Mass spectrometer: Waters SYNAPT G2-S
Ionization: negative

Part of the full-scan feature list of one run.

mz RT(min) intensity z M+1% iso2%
160.040 2.15 2.7e4 - - -
246.991 2.15 2.3e4 1 7 4
294.099 2.15 2.1e4 - - -
220.061 2.15 8.0e3 - - -
348.127 2.15 7.5e3 1 21 -
443.162 2.17 5.3e4 - - -
203.001 2.17 1.2e4 - - -
281.112 2.17 1.1e4 - - -
218.996 2.17 6.8e3 - - -
245.011 2.19 1.4e6 1 8 3
387.162 2.19 1.0e5 1 16 -
252.086 2.19 4.8e4 1 12 -
305.068 2.19 3.8e4 1 11 -
165.055 2.19 3.6e4 1 8 -
633.178 2.19 1.1e4 1 26 -
513.008 2.19 9.3e3 - - -
121.065 2.19 7.9e3 - - -
621.143 2.19 7.9e3 - - -
375.127 2.19 7.0e3 - - -
204.980 2.20 1.5e5 1 5 4
308.096 2.20 1.0e5 1 10 -
158.082 2.20 2.5e4 - - -
261.006 2.20 1.9e4 1 11 4
261.087 2.20 1.6e4 - - -
215.001 2.20 1.5e4 1 12 -
463.083 2.20 1.3e4 1 22 -
125.024 2.20 1.2e4 1 8 -
403.194 2.20 1.0e4 1 19 -
230.102 2.20 9.1e3 - - -
709.098 2.20 6.6e3 - - -
188.092 2.20 5.7e3 - - -
363.163 2.23 6.0e3 - - -
193.035 2.23 5.9e3 - - -
485.106 2.23 4.9e3 - - -
513.065 2.25 5.1e3 1 22 -
188.986 2.27 2.7e5 1 5 3
109.029 2.27 3.2e4 1 7 -
446.989 2.27 7.9e3 1 18 -
431.188 2.27 6.5e3 - - -
212.001 2.28 1.4e6 1 7 3
178.050 2.28 6.8e5 1 7 -
134.061 2.28 1.3e5 1 6 -
230.996 2.28 1.3e5 1 8 3
269.112 2.28 4.5e4 1 11 -
364.137 2.28 3.1e4 - - -
210.076 2.28 1.5e4 - - -
399.162 2.28 1.2e4 1 22 -
132.045 2.28 1.1e4 1 10 -
151.039 2.28 9.9e3 - - -
287.123 2.28 7.8e3 - - -
429.078 2.30 2.3e5 1 17 -
404.189 2.30 1.1e5 1 17 3
253.049 2.30 7.3e4 - - -
642.084 2.30 4.3e4 1 28 -
175.024 2.30 1.9e4 - - -
415.157 2.30 1.1e4 1 22 -
319.137 2.30 1.0e4 1 14 -
617.194 2.30 9.3e3 - - -
222.079 2.30 7.1e3 - - -
295.128 2.32 2.7e5 1 11 1
287.021 2.32 2.1e4 - - -
242.011 2.32 1.4e4 1 12 -
508.134 2.32 8.9e3 - - -
401.178 2.33 4.8e4 - - -
459.088 2.33 2.6e4 - - -
332.078 2.33 1.7e4 - - -
283.059 2.33 6.0e3 - - -
387.162 2.35 3.7e4 - - -
129.055 2.35 9.2e3 - - -
461.067 2.35 5.1e3 - - -
348.084 2.37 1.5e5 1 10 -
708.119 2.37 4.7e4 1 29 -
495.113 2.37 1.7e4 - - -
314.097 2.37 4.9e3 - - -
371.131 2.39 6.6e4 - - -
222.025 2.39 3.6e4 - - -
404.188 2.41 2.6e5 1 15 2
256.063 2.41 1.1e4 - - -
403.192 2.41 1.1e4 - - -
213.075 2.41 7.2e3 - - -
618.197 2.41 6.5e3 - - -
301.137 2.43 8.2e3 - - -
415.155 2.43 8.0e3 1 27 -
236.058 2.43 5.4e3 - - -
347.131 2.43 5.0e3 1 13 -
250.070 2.45 5.3e4 1 14 -
463.082 2.45 1.4e4 1 24 -
221.044 2.45 1.3e4 - - -
132.029 2.45 1.1e4 1 4 -
295.127 2.47 1.1e4 - - -
299.074 2.48 2.7e4 1 15 -
293.013 2.48 1.8e4 1 7 8
275.020 2.48 7.2e3 1 13 8
239.995 2.48 5.3e3 1 9 6
336.069 2.48 5.2e3 - - -
113.024 2.50 7.4e3 - - -
644.097 2.50 7.1e3 1 31 -
193.034 2.50 6.4e3 - - -
431.092 2.52 2.6e5 1 18 3
863.189 2.52 7.4e4 1 39 10
172.097 2.52 2.6e4 - - -
435.135 2.52 2.1e4 - - -
255.064 2.52 2.1e4 - - -
190.049 2.52 1.5e4 - - -
175.024 2.52 1.4e4 1 7 -
146.060 2.52 1.3e4 - - -
130.086 2.52 1.2e4 - - -
121.029 2.52 9.3e3 1 8 -
239.090 2.52 7.1e3 - - -
222.075 2.52 5.3e3 - - -
172.990 2.53 8.2e4 1 6 4
192.065 2.53 6.7e4 - - -
225.111 2.53 1.5e4 1 11 -
471.155 2.53 8.2e3 - - -
535.174 2.53 5.8e3 - - -
307.136 2.55 6.6e4 1 11 2
224.091 2.55 3.0e4 - - -
253.033 2.55 2.7e4 1 12 -
293.061 2.55 2.0e4 1 11 6
130.998 2.55 1.0e4 - - -
403.192 2.55 1.0e4 - - -
319.136 2.55 8.9e3 1 11 -
103.003 2.55 7.6e3 - - -
273.005 2.57 2.2e4 1 11 6
401.176 2.57 1.3e4 1 19 -
174.022 2.57 1.1e4 - - -
193.049 2.57 5.9e3 - - -
418.202 2.61 3.3e4 1 19 -
218.995 2.61 1.5e4 1 10 5
429.077 2.63 2.8e4 1 19 -
163.039 2.65 1.8e4 1 10 -
399.160 2.65 1.2e4 - - -
119.049 2.65 1.2e4 - - -
252.049 2.65 7.3e3 - - -
172.097 2.67 7.5e4 1 6 -
130.086 2.67 4.7e4 - - -
159.065 2.67 3.6e4 - - -
295.127 2.67 2.9e4 1 14 -
115.076 2.67 1.1e4 - - -
363.125 2.67 8.2e3 1 21 -
397.145 2.67 7.8e3 1 21 -
380.057 2.67 7.3e3 1 20 -
405.207 2.67 6.1e3 - - -
214.107 2.68 1.7e4 1 11 -
416.187 2.68 7.2e3 1 18 -
189.075 2.70 3.1e4 - - -
347.130 2.70 7.9e3 - - -
227.127 2.70 5.9e3 - - -
129.055 2.70 5.1e3 - - -
371.130 2.72 5.1e3 1 22 -
283.079 2.73 3.3e4 - - -
360.144 2.73 1.1e4 1 24 -
254.047 2.73 8.8e3 1 12 -
206.081 2.73 6.2e3 - - -
113.024 2.73 5.2e3 - - -
182.081 2.75 3.0e4 - - -
173.081 2.75 1.2e4 - - -
433.108 2.80 1.6e5 1 17 3
194.044 2.80 1.4e5 1 7 -
231.076 2.80 1.2e5 1 11 -
150.055 2.80 1.0e5 - - -
347.130 2.80 1.2e4 - - -
376.138 2.80 5.9e3 1 23 7
156.044 2.80 5.2e3 - - -
479.112 2.80 5.2e3 - - -
399.161 2.81 1.6e4 1 20 -
431.093 2.83 2.1e5 1 17 -
863.189 2.83 1.5e4 - - -
635.188 2.83 1.1e4 1 28 -
644.098 2.83 8.5e3 1 33 -
380.170 2.83 7.4e3 1 21 -
170.081 2.83 6.8e3 - - -
453.074 2.83 5.9e3 1 20 -
245.010 2.85 1.3e5 1 8 4
375.161 2.85 1.1e4 - - -
374.131 2.85 9.2e3 - - -
203.001 2.87 4.8e4 1 7 4
345.152 2.87 6.5e3 - - -
549.153 2.87 5.7e3 1 39 -
401.176 2.88 2.1e4 1 17 -
297.095 2.88 1.0e4 - - -
212.001 2.90 1.8e5 1 7 3
172.097 2.90 4.2e4 - - -
242.138 2.90 3.0e4 1 13 -
303.178 2.90 2.2e4 1 15 -
403.192 2.90 1.3e4 1 21 -
184.096 2.92 1.1e5 1 8 -
430.203 2.92 1.7e4 - - -
445.072 2.93 2.5e5 1 17 -
891.147 2.93 2.0e5 1 38 10
269.043 2.93 9.4e4 1 13 -
658.077 2.93 2.2e4 1 29 12
175.024 2.93 1.9e4 1 7 -
113.024 2.93 7.4e3 - - -
194.081 2.93 7.2e3 - - -
913.129 2.93 6.6e3 - - -
877.169 2.93 6.1e3 - - -
876.278 2.93 5.2e3 - - -
165.055 2.96 2.8e4 1 8 -
253.049 2.96 2.4e4 - - -
147.044 2.96 1.2e4 - - -
475.082 2.96 9.9e3 1 21 -
299.054 2.96 5.0e3 - - -
240.123 2.98 8.9e3 1 13 -
361.147 2.98 6.7e3 1 18 -
228.122 2.98 5.1e3 - - -
217.107 3.00 3.1e4 1 11 -
345.152 3.00 1.5e4 1 20 -
245.092 3.01 5.9e3 - - -
164.035 3.03 4.9e3 - - -
219.122 3.05 1.1e4 1 13 -
660.094 3.05 1.1e4 1 29 12
447.088 3.07 7.7e5 1 18 3
895.181 3.07 7.6e5 1 41 10
271.059 3.07 1.5e5 1 12 1
349.147 3.07 5.5e4 1 14 2
175.024 3.07 3.3e4 1 5 -
113.024 3.07 1.2e4 1 6 -
797.239 3.07 1.1e4 1 37 -
165.018 3.07 1.0e4 - - -
228.123 3.07 5.4e3 1 10 -
172.097 3.08 1.6e5 1 7 1
917.162 3.08 1.7e4 1 43 13
642.171 3.10 6.3e3 1 30 -
201.112 3.15 1.2e4 1 10 -
222.076 3.15 6.5e3 1 13 -
183.102 3.15 6.2e3 - - -
278.105 3.16 7.1e3 - - -
591.164 3.16 6.8e3 1 26 -
175.097 3.18 1.2e4 - - -
361.147 3.20 1.3e4 1 16 -
244.118 3.20 1.1e4 - - -
347.132 3.20 1.1e4 - - -
401.178 3.20 5.9e3 1 23 -
281.112 3.21 1.1e5 1 11 1
204.066 3.21 6.5e4 1 10 -
237.123 3.21 9.4e3 - - -
303.094 3.21 8.1e3 - - -
158.061 3.21 5.2e3 - - -
242.138 3.23 1.5e4 1 13 -
383.168 3.25 3.4e4 1 16 -
477.172 3.25 2.9e4 1 23 -
345.116 3.25 1.2e4 - - -
385.183 3.27 1.5e4 - - -
443.058 3.28 6.4e3 1 30 -
433.110 3.28 5.2e3 1 24 -
445.073 3.30 3.4e4 1 21 -
269.044 3.30 5.0e3 1 22 -
265.118 3.33 3.8e4 - - -
322.094 3.33 5.5e3 - - -
477.172 3.35 1.2e5 1 22 3
361.147 3.35 2.0e4 1 19 -
121.029 3.36 2.2e4 1 6 -
237.039 3.36 6.7e3 - - -
466.107 3.36 5.1e3 1 27 -
206.082 3.38 3.3e5 1 8 -
385.183 3.38 2.3e4 1 19 -
435.150 3.38 1.3e4 1 24 -
162.092 3.38 1.1e4 1 9 -
295.080 3.38 1.0e4 - - -
399.163 3.40 1.1e4 1 23 -
433.204 3.40 8.5e3 1 19 -
347.168 3.41 5.3e3 1 19 -
325.138 3.47 5.7e4 1 13 -
266.138 3.47 9.8e3 - - -
387.199 3.48 4.6e5 1 16 2
775.403 3.48 6.8e4 1 37 9
449.104 3.48 1.5e4 1 21 5
797.384 3.48 1.1e4 1 32 10
837.307 3.48 8.7e3 - - -
273.075 3.48 5.2e3 - - -
201.112 3.51 7.1e3 1 10 -
363.163 3.51 5.7e3 1 21 -
445.073 3.53 1.3e4 1 22 -
277.127 3.53 8.2e3 1 13 -
271.060 3.55 8.8e3 1 15 -
447.089 3.56 3.0e5 1 18 3
895.182 3.56 2.9e4 1 42 13
469.070 3.56 1.6e4 1 18 -
917.163 3.56 6.0e3 1 46 14
385.183 3.58 6.0e3 1 16 -
325.091 3.60 1.2e4 1 13 -
593.180 3.60 7.6e3 1 33 -
144.045 3.61 6.1e4 1 8 -
306.136 3.61 1.2e4 1 18 -
377.142 3.61 6.1e3 1 20 -
383.168 3.61 4.9e3 1 14 -
387.199 3.63 2.8e4 1 17 3
239.128 3.63 5.7e3 - - -
210.076 3.63 5.6e3 - - -
216.123 3.65 2.1e4 1 8 -
277.128 3.65 1.6e4 1 11 -
245.092 3.65 8.2e3 - - -
116.035 3.65 6.9e3 - - -
417.115 3.69 3.8e5 1 17 3
835.233 3.69 1.1e5 1 40 9
857.215 3.69 1.4e4 1 44 13
636.166 3.69 6.2e3 1 32 -
439.097 3.69 5.8e3 1 27 -
644.166 3.71 8.7e3 - - -
289.163 3.73 8.8e3 1 13 -
204.065 3.75 7.7e5 1 9 1
160.076 3.75 2.8e5 1 8 -
431.117 3.75 5.0e4 1 22 4
103.055 3.75 2.2e4 1 9 -
130.066 3.75 2.0e4 1 9 -
132.081 3.75 1.5e4 1 10 -
652.152 3.75 9.9e3 1 40 13
117.070 3.75 9.2e3 1 13 -
355.100 3.75 8.3e3 1 17 -
187.006 3.75 6.7e3 1 13 6
447.088 3.76 3.6e4 1 24 6
389.214 3.76 2.2e4 1 21 3
295.127 3.78 3.5e4 1 15 2
865.205 3.80 6.6e3 1 38 -
203.001 3.81 2.3e4 1 9 5
175.024 3.81 8.3e3 - - -
113.024 3.81 5.8e3 - - -
417.114 3.83 9.0e5 1 18 2
835.232 3.83 3.7e5 1 39 9
857.214 3.83 2.7e4 1 41 12
835.734 3.83 8.6e3 - - -
439.096 3.85 5.3e3 1 17 -
851.226 3.85 5.3e3 1 40 -
433.108 3.88 1.6e4 1 22 -
321.152 3.88 5.6e3 1 17 5
254.137 3.89 2.2e4 1 14 -
383.166 3.89 1.5e4 1 17 3
505.091 3.96 7.5e3 1 23 -
465.192 4.01 5.0e3 - - -
187.096 4.03 1.1e5 1 8 1
125.096 4.03 1.7e4 1 8 -
209.078 4.03 1.3e4 1 11 -
170.081 4.06 5.3e3 - - -
237.122 4.08 3.5e4 1 13 4
341.120 4.08 1.3e4 1 16 4
203.127 4.08 1.0e4 - - -
195.112 4.08 6.8e3 - - -
485.159 4.10 9.6e3 1 22 7
268.063 4.20 1.7e4 1 14 6
387.161 4.20 8.9e3 1 20 -
489.133 4.20 6.8e3 1 22 -
361.183 4.22 6.3e3 1 17 -
269.043 4.26 3.7e4 1 15 1
194.081 4.26 6.0e3 - - -
385.183 4.31 2.3e5 1 16 2
771.369 4.31 1.5e4 1 37 -
453.169 4.31 5.6e3 1 21 5
793.351 4.31 5.0e3 - - -
270.133 4.36 5.7e3 1 13 -
189.112 4.38 1.8e4 1 11 -
203.128 4.46 5.5e3 1 13 -
279.133 4.50 1.9e4 1 13 3
269.138 4.50 5.8e3 1 20 -
336.140 4.51 6.5e3 1 15 -
447.125 4.51 6.5e3 1 26 5
268.154 4.53 4.2e5 1 11 1
537.311 4.53 4.4e4 1 27 6
559.293 4.53 2.4e4 1 26 6
477.252 4.56 5.7e3 1 24 -
186.113 4.58 1.1e5 1 8 1
395.213 4.58 1.2e4 - - -
267.159 4.66 9.0e3 - - -
263.127 4.66 6.5e3 1 17 -
261.112 4.70 1.1e4 1 22 -
225.076 4.70 8.7e3 1 14 -
488.153 4.81 6.3e3 1 21 -
264.071 4.84 6.9e3 1 13 8
373.183 4.86 1.6e5 1 15 2
747.369 4.86 2.3e4 1 31 9
769.351 4.86 8.7e3 1 38 -
441.168 4.86 8.7e3 1 23 -
263.127 4.91 7.5e3 1 15 -
323.113 4.98 2.7e4 1 11 6
155.107 4.98 7.6e3 1 12 -
387.198 4.98 7.3e3 1 20 -
259.095 5.01 1.5e4 1 18 2
387.161 5.03 8.0e3 1 21 5
348.998 5.11 9.3e3 1 18 -
266.138 5.11 6.5e3 1 16 -
383.166 5.18 3.0e4 1 20 5
203.127 5.18 8.8e3 1 11 -
452.190 5.19 5.2e3 1 19 -
186.112 5.36 7.9e3 1 9 -
203.127 5.38 1.4e4 1 9 -
155.107 5.44 7.6e3 1 11 -
255.064 5.48 1.6e4 1 16 -
335.019 5.52 7.5e3 - - -
301.127 5.56 6.8e3 1 14 -
153.018 5.58 2.1e4 - - -
385.182 5.58 1.3e4 1 22 6
375.162 5.59 6.6e3 1 21 -
443.093 5.64 1.9e4 1 21 -
155.107 5.66 1.2e4 1 11 -
525.027 5.66 6.3e3 1 30 11
199.096 5.68 6.2e3 - - -
333.004 5.71 3.6e5 1 12 5
253.049 5.71 1.3e5 1 12 2
387.162 5.72 1.4e4 1 17 -
198.112 5.72 1.0e4 1 9 -
